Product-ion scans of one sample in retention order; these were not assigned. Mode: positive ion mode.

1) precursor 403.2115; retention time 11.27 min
(95.086,4)
(119.086,5)
(134.027,7)
(173.096,4)
(253.235,4)
(255.138,4)
(269.117,4)
(283.133,4)
(285.262,8)
(325.180,4)
(329.175,4)
(343.150,4)
(343.189,6)
(343.248,5)
(371.147,5)
(371.184,6)
(385.200,5)
(403.210,100)

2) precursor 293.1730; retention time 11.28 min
(133.102,1)
(145.102,1)
(217.854,2)
(233.097,1)
(233.118,2)
(233.133,3)
(233.153,1)
(237.127,2)
(247.149,2)
(251.107,1)
(251.144,3)
(261.149,1)
(265.122,3)
(265.158,3)
(265.180,3)
(275.143,2)
(275.165,2)
(293.174,100)

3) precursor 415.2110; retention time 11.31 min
(119.086,4)
(121.102,4)
(157.101,5)
(161.096,4)
(173.096,4)
(281.154,5)
(295.132,4)
(295.169,4)
(309.149,4)
(323.165,5)
(337.179,6)
(341.174,5)
(355.154,4)
(355.190,7)
(383.146,5)
(383.185,7)
(397.201,7)
(415.209,100)

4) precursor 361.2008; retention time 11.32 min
(119.086,3)
(195.117,3)
(213.127,4)
(223.112,3)
(227.143,4)
(241.122,5)
(255.139,3)
(269.118,4)
(283.133,4)
(287.164,3)
(301.142,8)
(301.159,3)
(301.177,5)
(315.196,3)
(329.136,3)
(329.174,6)
(343.186,3)
(361.199,100)

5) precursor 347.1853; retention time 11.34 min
(107.086,3)
(173.096,3)
(199.112,3)
(213.091,3)
(213.127,3)
(227.107,3)
(227.143,4)
(241.122,4)
(255.137,4)
(259.133,3)
(269.153,3)
(273.149,4)
(287.128,5)
(287.143,4)
(287.163,6)
(315.158,6)
(329.174,4)
(347.183,100)

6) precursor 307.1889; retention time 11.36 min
(119.086,1)
(187.112,2)
(191.143,2)
(233.133,1)
(247.112,2)
(247.133,1)
(247.148,2)
(247.169,1)
(261.164,1)
(265.123,1)
(265.158,1)
(271.169,1)
(275.164,2)
(279.138,2)
(279.175,2)
(289.159,2)
(289.180,1)
(307.189,100)

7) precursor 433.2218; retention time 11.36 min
(95.086,3)
(107.086,4)
(121.101,4)
(133.101,5)
(145.101,4)
(157.101,4)
(171.117,4)
(173.096,4)
(183.117,3)
(189.091,4)
(211.112,3)
(215.106,4)
(227.107,3)
(281.117,4)
(281.153,3)
(303.339,4)
(401.197,4)
(433.220,100)

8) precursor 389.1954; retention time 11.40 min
(95.086,3)
(173.096,4)
(199.112,3)
(209.133,4)
(223.112,3)
(237.128,3)
(241.123,3)
(255.138,5)
(269.154,4)
(297.148,4)
(311.163,5)
(315.157,5)
(329.135,4)
(329.173,7)
(353.156,7)
(357.167,5)
(371.185,3)
(389.194,100)

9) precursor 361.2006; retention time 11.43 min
(107.085,3)
(199.112,3)
(213.126,3)
(215.106,3)
(227.107,3)
(227.143,3)
(241.123,5)
(255.138,3)
(259.132,3)
(269.117,4)
(283.169,4)
(287.163,3)
(301.141,5)
(301.178,4)
(329.137,3)
(329.174,6)
(343.187,3)
(361.199,100)

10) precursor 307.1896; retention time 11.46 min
(81.071,2)
(95.086,2)
(121.101,2)
(159.117,2)
(187.112,2)
(233.132,2)
(247.111,3)
(247.133,2)
(247.148,4)
(247.170,2)
(265.122,2)
(275.164,2)
(275.200,2)
(279.138,3)
(279.175,2)
(289.159,2)
(289.180,3)
(307.189,100)

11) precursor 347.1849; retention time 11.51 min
(157.101,3)
(199.111,5)
(219.136,4)
(227.106,3)
(227.143,3)
(241.122,3)
(245.116,3)
(255.138,3)
(273.148,4)
(287.128,4)
(287.143,3)
(287.163,5)
(301.178,4)
(315.157,5)
(315.194,4)
(319.170,4)
(329.172,5)
(347.183,100)

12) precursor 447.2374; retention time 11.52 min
(83.086,3)
(95.086,3)
(111.081,3)
(137.046,100)
(236.149,4)
(237.153,2)
(279.232,2)
(415.270,24)
(429.341,2)
(447.237,23)

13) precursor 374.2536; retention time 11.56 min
(88.052,36)
(123.081,32)
(133.101,36)
(148.922,37)
(173.097,39)
(214.197,33)
(282.158,45)
(303.339,100)
(342.173,48)
(342.204,40)
(356.226,38)

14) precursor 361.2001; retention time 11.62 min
(93.070,3)
(95.086,2)
(121.101,3)
(133.101,3)
(171.117,3)
(213.127,3)
(241.122,3)
(241.158,2)
(269.118,3)
(269.154,3)
(283.133,3)
(283.169,3)
(301.142,3)
(301.159,2)
(301.178,5)
(329.173,5)
(343.226,3)
(361.199,100)

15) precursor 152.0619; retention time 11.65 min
(53.960,1)
(67.055,2)
(67.999,1)
(80.978,1)
(81.071,2)
(82.074,2)
(95.086,3)
(96.089,2)
(110.069,1)
(110.105,2)
(111.044,2)
(124.076,3)
(124.084,3)
(124.120,2)
(125.145,1)
(134.060,1)
(134.105,1)
(152.062,100)

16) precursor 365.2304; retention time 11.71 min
(93.070,1)
(95.086,1)
(145.101,1)
(218.951,1)
(249.128,1)
(263.143,1)
(277.159,1)
(291.138,2)
(291.175,1)
(303.328,1)
(305.154,2)
(305.191,1)
(319.206,1)
(333.187,1)
(337.180,1)
(347.165,1)
(347.202,1)
(365.231,100)

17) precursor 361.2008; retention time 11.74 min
(133.101,4)
(157.101,3)
(161.096,3)
(171.117,4)
(185.096,4)
(227.143,4)
(241.122,4)
(269.153,3)
(283.170,3)
(287.164,5)
(301.121,3)
(301.143,4)
(301.159,5)
(301.180,5)
(329.138,3)
(329.174,6)
(343.190,3)
(361.199,100)

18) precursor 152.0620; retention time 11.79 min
(57.065,1)
(59.081,1)
(81.070,2)
(82.074,2)
(95.086,1)
(96.053,1)
(96.089,4)
(108.089,1)
(110.068,2)
(110.105,3)
(111.045,2)
(111.081,2)
(124.076,3)
(124.084,2)
(124.120,1)
(134.105,1)
(137.060,2)
(152.062,100)

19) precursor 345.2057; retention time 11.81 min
(173.096,3)
(177.091,3)
(197.133,4)
(211.148,3)
(225.127,4)
(225.164,3)
(229.122,3)
(253.123,3)
(253.159,3)
(271.133,4)
(271.169,5)
(285.148,7)
(285.184,7)
(295.169,3)
(313.143,4)
(313.179,6)
(327.194,4)
(345.204,100)

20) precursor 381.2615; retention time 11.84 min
(145.043,1)
(145.101,1)
(173.096,1)
(183.117,1)
(195.117,1)
(220.154,1)
(293.154,1)
(303.342,1)
(307.133,1)
(307.169,1)
(321.149,1)
(321.184,2)
(335.201,1)
(349.181,1)
(351.250,1)
(363.196,1)
(363.232,1)
(381.262,100)

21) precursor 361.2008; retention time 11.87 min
(95.086,4)
(107.086,4)
(133.101,4)
(145.101,4)
(171.117,4)
(187.112,3)
(199.112,3)
(199.148,3)
(227.143,3)
(241.123,4)
(241.159,3)
(269.154,5)
(283.169,4)
(287.164,3)
(301.176,4)
(329.175,4)
(329.211,3)
(361.199,100)

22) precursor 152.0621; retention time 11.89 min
(67.055,2)
(68.058,1)
(81.071,1)
(82.074,1)
(95.086,1)
(96.089,3)
(106.073,2)
(107.086,1)
(108.090,1)
(110.069,1)
(110.105,4)
(111.044,1)
(124.076,3)
(124.084,1)
(134.105,3)
(134.955,1)
(137.060,1)
(152.062,100)

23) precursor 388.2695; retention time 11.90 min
(75.018,50)
(81.070,79)
(107.086,51)
(109.102,58)
(119.086,49)
(119.884,43)
(121.101,51)
(135.081,57)
(145.102,55)
(151.831,43)
(228.110,45)
(303.341,100)
(328.159,59)
(328.200,70)
(338.180,51)
(356.189,86)
(356.221,55)
(370.208,76)

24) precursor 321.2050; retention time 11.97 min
(95.086,1)
(109.101,1)
(119.086,2)
(133.101,1)
(145.101,1)
(173.096,1)
(183.117,1)
(247.148,2)
(251.143,1)
(261.126,2)
(261.164,2)
(261.184,2)
(289.180,4)
(293.153,2)
(293.190,1)
(293.211,2)
(303.174,2)
(321.204,100)

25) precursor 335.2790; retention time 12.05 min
(81.071,77)
(93.071,62)
(95.086,100)
(109.102,84)
(119.086,66)
(121.101,67)
(133.101,74)
(147.117,65)
(173.096,62)
(195.102,69)
(209.117,69)
(261.127,61)
(275.143,79)
(275.180,82)
(303.195,97)
(303.329,68)
(317.190,61)
(317.211,97)

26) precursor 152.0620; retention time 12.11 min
(67.055,2)
(68.019,1)
(81.071,2)
(82.074,2)
(95.086,3)
(96.081,1)
(96.089,4)
(107.086,1)
(108.873,1)
(110.060,1)
(110.105,3)
(111.044,1)
(124.040,1)
(124.076,3)
(124.084,2)
(134.104,2)
(152.062,100)

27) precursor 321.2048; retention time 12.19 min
(81.071,4)
(93.070,3)
(95.086,4)
(109.101,3)
(121.101,3)
(135.117,3)
(145.101,2)
(247.149,4)
(261.128,4)
(261.163,4)
(261.185,2)
(275.180,3)
(289.179,4)
(293.190,3)
(303.175,3)
(303.196,2)
(303.230,2)
(321.205,100)

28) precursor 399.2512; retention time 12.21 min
(57.071,9)
(84.081,11)
(95.086,9)
(109.102,9)
(119.086,9)
(121.102,10)
(157.101,8)
(159.117,8)
(199.073,17)
(199.112,9)
(219.259,12)
(299.162,11)
(303.328,12)
(321.185,9)
(339.196,12)
(367.189,10)
(381.243,11)
(399.252,100)

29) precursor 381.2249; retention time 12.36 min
(95.086,1)
(107.086,1)
(129.048,1)
(133.101,1)
(145.043,1)
(183.117,1)
(237.127,1)
(303.333,2)
(307.169,1)
(319.262,1)
(321.149,1)
(321.185,1)
(321.204,1)
(335.201,1)
(349.181,1)
(363.196,1)
(363.318,1)
(381.225,100)

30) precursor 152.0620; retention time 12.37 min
(81.070,3)
(82.074,3)
(92.996,1)
(95.086,3)
(96.081,2)
(96.089,3)
(107.050,1)
(109.065,2)
(110.060,2)
(110.069,2)
(110.105,3)
(124.036,2)
(124.076,3)
(124.084,3)
(124.112,2)
(134.068,1)
(134.104,2)
(152.062,100)

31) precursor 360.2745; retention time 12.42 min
(93.988,36)
(105.070,35)
(160.098,34)
(262.706,30)
(303.329,100)
(317.099,43)
(318.104,33)
(328.191,45)
(328.227,46)
(342.316,39)

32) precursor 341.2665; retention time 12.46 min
(81.071,2)
(95.086,1)
(119.086,1)
(157.101,1)
(171.117,2)
(185.132,2)
(199.112,2)
(199.148,2)
(211.148,1)
(213.163,2)
(239.143,1)
(267.137,2)
(281.154,2)
(281.190,2)
(309.149,2)
(309.184,1)
(323.200,2)
(341.266,100)

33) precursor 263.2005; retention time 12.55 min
(67.055,4)
(81.070,6)
(93.070,7)
(95.086,6)
(107.086,8)
(109.102,4)
(119.086,4)
(121.101,16)
(133.101,4)
(135.117,11)
(147.117,4)
(149.133,4)
(207.117,4)
(221.133,4)
(235.169,8)
(235.206,4)
(245.190,6)
(263.199,100)

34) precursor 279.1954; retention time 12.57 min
(67.055,4)
(81.070,8)
(95.086,11)
(109.102,6)
(111.044,10)
(121.101,4)
(123.117,3)
(125.060,6)
(129.055,3)
(135.117,3)
(139.075,4)
(153.091,3)
(167.107,3)
(233.190,3)
(243.174,3)
(251.200,6)
(261.185,4)
(279.194,100)

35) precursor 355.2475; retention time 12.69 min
(69.071,45)
(81.070,46)
(91.058,47)
(95.086,43)
(121.102,37)
(157.101,44)
(159.117,34)
(171.117,41)
(225.127,40)
(281.154,44)
(281.190,44)
(285.010,44)
(295.133,37)
(295.169,61)
(295.207,51)
(303.341,88)
(323.201,100)
(337.216,71)

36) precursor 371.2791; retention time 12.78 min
(95.086,57)
(105.070,53)
(107.086,51)
(119.086,57)
(145.101,63)
(159.081,48)
(159.117,61)
(175.112,48)
(227.143,47)
(297.185,56)
(303.333,71)
(311.200,48)
(339.160,45)
(339.195,100)
(339.232,57)
(353.211,60)
(353.246,62)
(371.275,87)

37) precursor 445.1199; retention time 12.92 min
(67.055,41)
(81.071,51)
(83.086,49)
(95.086,78)
(107.086,68)
(109.101,74)
(121.101,66)
(131.085,53)
(133.102,41)
(147.117,42)
(159.117,50)
(173.132,41)
(191.106,40)
(303.339,55)
(359.028,100)
(427.258,81)
(427.320,72)
(445.116,56)

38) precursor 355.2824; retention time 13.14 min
(73.047,3)
(81.070,1)
(91.058,25)
(93.037,1)
(95.086,1)
(107.086,1)
(109.068,1)
(114.074,8)
(119.086,1)
(171.117,1)
(267.000,1)
(268.978,5)
(285.010,23)
(303.020,8)
(303.341,1)
(326.036,1)
(337.217,1)
(355.282,100)

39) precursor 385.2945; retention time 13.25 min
(95.086,6)
(107.086,5)
(109.102,4)
(119.086,4)
(121.102,5)
(131.086,4)
(133.101,5)
(135.117,4)
(145.101,4)
(159.117,4)
(173.133,5)
(268.264,6)
(303.332,8)
(329.154,5)
(353.211,5)
(353.248,4)
(367.264,4)
(385.293,100)

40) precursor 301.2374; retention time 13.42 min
(56.007,50)
(70.050,59)
(74.045,54)
(93.006,53)
(93.071,52)
(108.891,52)
(121.101,67)
(133.101,66)
(186.004,48)
(189.127,72)
(227.107,64)
(271.044,52)
(286.048,100)
(291.923,54)
(298.076,56)

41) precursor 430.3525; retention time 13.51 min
(87.080,4)
(91.058,62)
(92.057,8)
(114.074,16)
(121.102,4)
(126.101,5)
(167.056,35)
(168.055,10)
(171.014,8)
(191.072,6)
(226.043,6)
(303.325,18)
(303.347,32)
(305.382,5)
(343.997,13)
(359.029,35)
(360.029,100)
(361.026,6)

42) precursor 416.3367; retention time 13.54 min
(78.046,22)
(88.884,19)
(91.058,56)
(114.074,21)
(206.153,21)
(252.158,23)
(303.343,100)
(342.243,32)
(344.975,19)
(345.977,49)
(346.973,20)
(356.259,21)
(366.243,23)
(384.255,41)
(384.290,37)
(387.149,21)
(398.269,27)
(398.310,20)

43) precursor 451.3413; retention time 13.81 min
(95.086,10)
(99.081,6)
(107.086,6)
(121.102,7)
(123.117,5)
(133.101,5)
(156.894,5)
(197.133,5)
(217.967,4)
(224.772,6)
(270.904,5)
(289.215,7)
(303.326,5)
(303.343,11)
(369.279,5)
(387.289,10)
(419.314,16)
(451.339,100)

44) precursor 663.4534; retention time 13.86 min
(55.028,3)
(57.071,6)
(303.328,2)
(327.078,18)
(383.141,42)
(439.203,63)
(495.266,100)
(551.328,48)
(607.391,32)
(663.452,10)

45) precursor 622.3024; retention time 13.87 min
(218.000,6)
(303.340,8)
(461.221,5)
(462.230,3)
(476.245,15)
(534.249,6)
(535.271,2)
(548.266,7)
(563.289,100)
(622.302,70)

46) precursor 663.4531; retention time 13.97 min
(55.030,3)
(57.071,5)
(327.078,15)
(383.140,37)
(439.203,57)
(495.266,100)
(551.328,46)
(607.391,31)
(663.452,9)

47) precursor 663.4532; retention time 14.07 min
(55.028,3)
(57.071,6)
(218.975,2)
(303.341,3)
(327.078,19)
(383.141,44)
(439.203,65)
(495.266,100)
(551.328,45)
(607.391,32)
(663.454,9)

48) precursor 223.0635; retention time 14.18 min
(83.050,3)
(109.101,5)
(113.003,4)
(121.102,5)
(139.151,3)
(163.112,7)
(180.093,4)
(181.101,6)
(191.070,4)
(193.101,7)
(195.080,5)
(195.117,8)
(199.811,3)
(205.086,3)
(207.033,10)
(208.124,5)
(218.272,12)
(223.064,100)

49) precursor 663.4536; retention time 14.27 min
(55.028,4)
(55.030,3)
(57.071,4)
(92.084,3)
(204.152,3)
(259.182,3)
(293.939,2)
(303.329,6)
(303.349,5)
(327.078,15)
(329.775,3)
(383.140,34)
(439.203,54)
(495.266,100)
(495.308,4)
(551.328,43)
(607.391,33)
(663.454,8)

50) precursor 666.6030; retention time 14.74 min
(153.004,3)
(155.019,19)
(171.014,100)
(178.035,6)
(194.030,22)
(212.040,2)
(303.343,9)
(391.306,20)
(407.302,2)
(414.322,4)
(643.588,22)

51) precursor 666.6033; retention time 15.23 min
(153.003,4)
(155.019,20)
(171.014,100)
(178.035,5)
(194.030,19)
(303.337,6)
(391.306,21)
(407.300,4)
(414.322,4)
(643.587,20)

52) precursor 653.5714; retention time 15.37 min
(78.900,4)
(133.052,4)
(155.019,5)
(167.020,4)
(167.127,4)
(169.035,15)
(171.014,18)
(185.030,56)
(194.006,3)
(280.019,3)
(303.339,34)
(331.234,4)
(342.789,4)
(419.307,4)
(453.815,4)
(503.245,4)
(579.261,9)
(653.572,100)

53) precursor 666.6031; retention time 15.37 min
(153.004,5)
(155.019,20)
(156.999,2)
(171.014,100)
(178.035,6)
(194.030,20)
(212.041,4)
(217.870,5)
(217.883,3)
(303.336,9)
(311.295,3)
(391.280,2)
(391.306,30)
(407.301,4)
(414.321,5)
(643.588,29)

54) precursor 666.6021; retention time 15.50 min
(153.004,4)
(155.019,19)
(171.014,100)
(178.035,5)
(194.030,17)
(212.041,2)
(303.339,4)
(311.294,2)
(391.306,23)
(407.301,4)
(414.324,2)
(643.588,23)

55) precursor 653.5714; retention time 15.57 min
(155.019,5)
(169.035,12)
(171.014,17)
(185.030,42)
(194.030,3)
(201.829,3)
(224.758,3)
(269.216,3)
(303.340,5)
(343.245,3)
(579.263,4)
(653.572,100)

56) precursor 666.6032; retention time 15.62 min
(153.003,4)
(155.019,17)
(156.998,3)
(171.014,100)
(178.035,4)
(194.030,17)
(212.041,2)
(303.333,3)
(391.306,27)
(407.299,4)
(414.322,6)
(643.587,21)

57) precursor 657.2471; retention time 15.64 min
(56.020,6)
(59.046,7)
(201.888,6)
(224.755,10)
(283.966,6)
(303.330,10)
(384.444,6)
(456.243,7)
(515.319,6)
(574.045,7)
(579.216,90)
(607.211,34)
(639.237,100)
(657.248,30)

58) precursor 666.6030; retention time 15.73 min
(153.004,5)
(155.019,21)
(171.014,100)
(178.035,4)
(194.030,14)
(212.041,2)
(311.295,3)
(391.306,18)
(407.301,3)
(414.321,2)
(643.588,13)

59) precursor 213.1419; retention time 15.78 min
(129.048,9)
(131.027,3)
(145.043,17)
(147.022,1)
(148.943,1)
(157.101,1)
(179.100,4)
(190.050,1)
(195.131,15)
(197.110,7)
(213.142,100)

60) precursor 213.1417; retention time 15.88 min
(129.048,8)
(131.027,3)
(145.043,15)
(147.022,1)
(162.993,1)
(179.100,3)
(190.004,1)
(195.131,13)
(197.111,7)
(213.142,100)

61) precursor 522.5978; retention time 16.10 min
(58.065,3)
(133.905,3)
(142.859,2)
(219.801,10)
(263.295,2)
(298.348,3)
(303.333,10)
(373.170,2)
(522.597,100)

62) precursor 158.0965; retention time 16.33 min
(57.071,1)
(75.936,2)
(93.947,2)
(97.008,1)
(102.092,10)
(111.957,2)
(115.964,1)
(116.962,5)
(117.960,2)
(120.024,10)
(125.003,2)
(133.975,2)
(134.973,17)
(135.011,1)
(135.970,2)
(143.040,3)
(152.983,4)
(158.097,100)

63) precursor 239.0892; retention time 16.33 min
(78.887,11)
(79.054,11)
(99.137,11)
(126.865,12)
(138.919,12)
(161.095,13)
(183.117,30)
(193.102,14)
(196.089,12)
(197.096,21)
(197.132,18)
(210.002,12)
(211.112,47)
(211.148,20)
(222.064,23)
(224.119,15)
(239.090,100)

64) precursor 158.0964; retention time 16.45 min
(57.071,1)
(75.936,2)
(93.946,1)
(102.092,10)
(111.957,1)
(115.964,1)
(116.962,4)
(117.960,1)
(120.024,8)
(125.003,1)
(133.975,1)
(134.973,10)
(135.010,1)
(135.970,2)
(143.040,2)
(143.081,1)
(152.983,2)
(158.097,100)

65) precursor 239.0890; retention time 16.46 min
(82.957,17)
(84.028,13)
(87.918,13)
(158.925,13)
(161.113,16)
(169.101,19)
(179.071,18)
(183.117,23)
(193.102,22)
(211.112,39)
(224.212,22)
(239.090,100)

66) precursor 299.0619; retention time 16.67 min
(81.032,2)
(102.096,2)
(170.053,3)
(225.128,4)
(239.107,5)
(281.052,6)
(283.031,10)
(299.062,100)

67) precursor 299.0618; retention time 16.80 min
(65.907,2)
(101.969,2)
(104.084,2)
(211.075,3)
(211.112,3)
(239.107,3)
(261.999,3)
(279.877,2)
(281.052,5)
(281.118,3)
(283.030,7)
(299.062,100)

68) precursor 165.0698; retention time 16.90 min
(82.943,3)
(93.070,3)
(109.102,3)
(118.963,18)
(119.086,4)
(123.955,6)
(131.953,4)
(132.953,6)
(137.060,4)
(137.096,3)
(140.982,3)
(141.970,65)
(141.979,100)
(142.978,3)
(147.081,3)
(154.969,4)
(155.969,12)
(165.066,7)

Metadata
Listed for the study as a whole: Synechococcus, environmental samples
Mass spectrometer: Orbitrap QExactive HF
Preparation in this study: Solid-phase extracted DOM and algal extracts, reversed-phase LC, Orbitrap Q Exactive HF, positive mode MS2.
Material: mixture of algal extract and marine DOM
Dataset: DOM Interlab-LCMS 2021 - lab15
Tags: DOM, Interlab Study
